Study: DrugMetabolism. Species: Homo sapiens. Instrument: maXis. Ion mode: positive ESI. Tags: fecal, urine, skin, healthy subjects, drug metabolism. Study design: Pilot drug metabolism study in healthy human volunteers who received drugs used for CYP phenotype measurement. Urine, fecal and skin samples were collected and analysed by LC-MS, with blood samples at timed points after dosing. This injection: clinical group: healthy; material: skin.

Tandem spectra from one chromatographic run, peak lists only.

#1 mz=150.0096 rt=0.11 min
105.0227 ... 100%; 126.9968 ... 45%; 121.9653 ... 40%; 132.0027 ... 40%; 150.0120 ... 35%

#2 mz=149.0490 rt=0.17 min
105.0298 ... 100%; 131.9926 ... 32%; 84.9606 ... 24%

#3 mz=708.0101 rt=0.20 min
705.9799 ... 100%; 708.0192 ... 44%; 602.0170 ... 44%; 214.9157 ... 40%; 364.9172 ... 30%; 476.8644 ... 24%; 460.8848 ... 20%; 645.0115 ... 17%; 478.8629 ... 16%; 603.0451 ... 15%

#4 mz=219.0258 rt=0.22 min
219.0261 ... 100%; 200.0434 ... 25%; 191.0378 ... 15%; 209.0497 ... 12%; 177.0101 ... 8%; 162.0024 ... 6%; 170.0324 ... 3%; 182.0377 ... 2%; 146.9951 ... 2%; 116.0059 ... 2%

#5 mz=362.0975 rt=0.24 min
203.0522 ... 100%; 185.0416 ... 38%; 273.0791 ... 31%; 192.0546 ... 26%; 281.0688 ... 26%; 272.0651 ... 22%; 145.0479 ... 17%; 263.0621 ... 14%; 183.0481 ... 13%; 85.0238 ... 11%

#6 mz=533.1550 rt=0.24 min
362.0979 ... 100%; 354.1081 ... 80%; 281.0720 ... 72%; 272.0667 ... 49%; 443.1281 ... 43%; 353.0935 ... 41%; 273.0797 ... 35%; 355.1077 ... 20%; 264.0776 ... 16%; 200.0427 ... 13%

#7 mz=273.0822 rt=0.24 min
203.0383 ... 100%; 183.0495 ... 72%; 145.0467 ... 59%; 85.0230 ... 57%; 192.0540 ... 41%; 263.0633 ... 39%; 113.0665 ... 36%; 143.0187 ... 36%; 191.0338 ... 35%; 200.0464 ... 33%

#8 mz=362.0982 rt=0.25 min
203.0518 ... 100%; 281.0719 ... 54%; 185.0426 ... 44%; 273.0823 ... 30%; 272.0640 ... 25%; 127.0353 ... 23%; 85.0233 ... 21%; 163.0602 ... 19%; 200.0436 ... 19%; 192.0521 ... 16%

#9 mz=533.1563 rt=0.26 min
362.0961 ... 100%; 354.1086 ... 53%; 281.0705 ... 41%; 272.0640 ... 40%; 353.0937 ... 23%; 443.1223 ... 21%; 273.0822 ... 21%; 200.0470 ... 14%; 264.0753 ... 12%; 191.0379 ... 12%

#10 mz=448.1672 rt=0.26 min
106.0462 ... 100%; 200.0434 ... 17%; 362.0975 ... 16%; 281.0722 ... 15%; 272.0633 ... 13%; 163.0598 ... 9%; 127.0337 ... 9%; 191.0350 ... 7%; 270.9649 ... 5%; 267.1487 ... 5%

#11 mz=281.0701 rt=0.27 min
200.0412 ... 100%; 191.0367 ... 71%; 209.0500 ... 42%; 281.0710 ... 25%; 170.9977 ... 23%; 219.0162 ... 23%; 140.0222 ... 20%; 97.0258 ... 18%; 161.0251 ... 16%; 182.0330 ... 16%

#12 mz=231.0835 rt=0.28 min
231.0813 ... 100%; 207.9623 ... 14%; 208.9723 ... 10%; 128.9473 ... 9%; 127.0876 ... 8%; 150.0752 ... 8%; 95.0578 ... 7%; 133.0645 ... 7%; 191.0165 ... 7%; 144.0235 ... 6%

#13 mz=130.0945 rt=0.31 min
130.0933 ... 100%; 112.0836 ... 72%; 84.0398 ... 16%; 128.0180 ... 8%; 92.0094 ... 5%; 101.0137 ... 4%; 113.0770 ... 3%; 84.0746 ... 3%; 114.0215 ... 2%; 85.0226 ... 2%

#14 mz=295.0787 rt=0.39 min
295.0793 ... 100%; 276.1362 ... 14%; 178.0303 ... 10%; 251.0562 ... 7%; 248.1491 ... 7%; 228.0557 ... 6%; 230.1401 ... 6%; 234.0251 ... 6%; 151.0328 ... 5%; 176.9939 ... 5%

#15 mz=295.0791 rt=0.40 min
295.0797 ... 100%; 248.1480 ... 20%; 127.0334 ... 11%; 276.1436 ... 10%; 132.1010 ... 9%; 223.0335 ... 8%; 251.9986 ... 8%; 158.0381 ... 7%; 162.0608 ... 6%; 190.1017 ... 6%

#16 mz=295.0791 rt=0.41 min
295.0820 ... 100%; 276.1428 ... 34%; 179.0065 ... 14%; 133.1133 ... 11%; 139.0411 ... 11%; 248.1519 ... 10%; 214.2538 ... 10%; 105.0287 ... 10%; 128.9514 ... 10%; 184.0585 ... 10%

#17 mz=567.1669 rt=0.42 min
295.0815 ... 100%; 296.0816 ... 11%; 291.0800 ... 11%; 337.0949 ... 10%; 371.9855 ... 9%; 364.0627 ... 8%; 331.0120 ... 7%; 332.8439 ... 7%; 447.1592 ... 7%; 320.0114 ... 7%

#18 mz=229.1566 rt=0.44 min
229.1534 ... 100%; 163.9377 ... 17%; 149.0565 ... 16%; 142.0886 ... 12%; 211.0938 ... 12%; 150.0666 ... 12%; 186.9532 ... 10%; 170.1066 ... 9%; 204.9590 ... 8%; 113.9585 ... 8%

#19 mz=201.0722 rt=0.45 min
201.0709 ... 100%; 176.9677 ... 27%; 128.9469 ... 15%; 177.9745 ... 11%; 190.1401 ... 11%; 167.0123 ... 11%; 146.9583 ... 10%; 83.0177 ... 9%; 189.0284 ... 9%; 173.0462 ... 9%

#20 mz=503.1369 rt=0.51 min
503.1368 ... 100%; 341.0858 ... 18%; 408.1027 ... 5%; 250.0789 ... 4%; 275.9160 ... 4%; 307.1102 ... 4%; 446.0700 ... 4%; 216.0511 ... 4%; 243.9831 ... 4%; 236.9872 ... 4%

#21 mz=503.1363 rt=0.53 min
503.1378 ... 100%; 341.0848 ... 33%; 340.0686 ... 6%; 342.0902 ... 5%; 388.1687 ... 5%; 210.9691 ... 5%; 383.0520 ... 5%; 326.1291 ... 4%; 330.0582 ... 4%; 223.0020 ... 4%

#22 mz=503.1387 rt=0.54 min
503.1368 ... 100%; 341.0845 ... 25%; 177.0139 ... 5%; 325.0956 ... 5%; 331.0349 ... 3%; 301.1374 ... 3%; 414.9784 ... 3%; 238.9533 ... 3%; 319.9973 ... 3%; 185.0368 ... 3%

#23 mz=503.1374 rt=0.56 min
503.1350 ... 100%; 341.0820 ... 19%; 326.0858 ... 5%; 315.0677 ... 4%; 342.0870 ... 4%; 340.0738 ... 4%; 375.0443 ... 3%; 188.9966 ... 3%; 338.1341 ... 3%; 134.9969 ... 3%

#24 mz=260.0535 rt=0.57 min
260.0532 ... 100%; 197.0414 ... 50%; 97.0257 ... 48%; 173.0073 ... 46%; 191.0247 ... 44%; 194.0271 ... 34%; 144.0201 ... 33%; 200.0686 ... 32%; 154.9972 ... 28%; 209.0291 ... 28%

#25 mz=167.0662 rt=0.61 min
120.0779 ... 100%; 143.9947 ... 14%; 167.0677 ... 12%; 84.9578 ... 10%; 109.0235 ... 9%; 131.0480 ... 9%; 105.0322 ... 8%; 121.0775 ... 8%; 121.0941 ... 7%; 125.9782 ... 6%

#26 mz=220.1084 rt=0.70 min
176.1174 ... 100%; 220.1076 ... 44%; 177.1189 ... 19%; 176.0943 ... 12%; 140.1045 ... 9%; 94.0602 ... 8%; 132.0827 ... 8%; 200.9747 ... 6%; 105.0291 ... 6%; 175.0014 ... 5%

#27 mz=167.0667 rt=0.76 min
167.0654 ... 100%; 84.9559 ... 27%; 125.9833 ... 10%; 143.9944 ... 9%; 158.0613 ... 8%; 164.0761 ... 7%; 79.0108 ... 5%; 142.9940 ... 5%; 155.9878 ... 5%; 106.0348 ... 5%

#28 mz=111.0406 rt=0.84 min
111.0413 ... 100%; 96.0029 ... 12%; 106.0096 ... 9%; 88.9995 ... 9%

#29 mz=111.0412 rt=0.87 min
111.0410 ... 100%; 87.0014 ... 24%; 77.9914 ... 9%

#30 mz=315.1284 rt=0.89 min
149.0582 ... 100%; 150.0582 ... 27%; 105.0297 ... 18%; 235.0900 ... 10%; 252.0268 ... 8%; 183.1021 ... 8%; 218.9939 ... 8%; 275.0701 ... 8%; 290.9517 ... 7%; 296.1929 ... 7%
